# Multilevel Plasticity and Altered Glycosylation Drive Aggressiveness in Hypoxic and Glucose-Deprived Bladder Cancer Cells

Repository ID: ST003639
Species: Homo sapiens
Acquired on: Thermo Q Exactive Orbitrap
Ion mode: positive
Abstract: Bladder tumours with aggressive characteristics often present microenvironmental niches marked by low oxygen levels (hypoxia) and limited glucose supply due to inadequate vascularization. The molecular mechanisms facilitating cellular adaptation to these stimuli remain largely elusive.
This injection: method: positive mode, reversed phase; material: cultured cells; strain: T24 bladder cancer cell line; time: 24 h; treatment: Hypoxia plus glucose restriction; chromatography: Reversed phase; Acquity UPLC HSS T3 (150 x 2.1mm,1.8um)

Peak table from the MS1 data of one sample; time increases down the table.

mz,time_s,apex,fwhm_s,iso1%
608.5399,812,4.5e4,13,-
689.4959,813,9.2e4,8,-
628.5108,813,5.3e4,108,-
449.3973,813,5.2e4,11,-
137.1070,813,4.2e4,12,-
482.4052,813,4.0e4,23,-
493.4600,815,4.7e4,11,-
596.4916,816,1.2e5,301,-
121.1014,816,5.5e4,137,-
130.1987,816,5.1e4,78,-
494.5003,816,4.9e4,13,-
724.5262,816,4.4e4,8,-
110.0604,817,5.0e4,30,-
693.5601,817,4.5e4,20,-
130.1640,817,4.1e4,15,-
586.5547,817,3.7e4,7,-
135.9808,819,3.2e5,13,-
520.5174,819,7.9e4,133,-
534.4588,819,6.2e4,34,-
512.4759,819,6.0e4,30,-
525.4871,819,4.7e4,9,-
574.5095,820,1.0e5,284,-
178.1589,821,4.4e4,24,-
910.2348,823,4.6e4,40,-
538.1620,823,3.9e4,16,-
85.0848,824,5.5e4,22,-
551.5204,824,5.4e4,23,-
261.1306,824,5.3e4,13,-
431.3517,824,4.7e4,47,-
214.1260,824,4.7e4,9,-
598.5070,826,7.6e4,211,-
500.4249,826,5.4e4,18,-
811.6003,826,5.0e4,12,-
124.0760,826,4.8e4,16,-
763.5929,826,4.1e4,8,-
130.1541,826,4.0e4,13,-
514.4828,827,6.1e4,51,-
151.1118,827,5.8e4,32,-
690.5400,828,8.1e4,137,-
562.5534,828,5.4e4,126,-
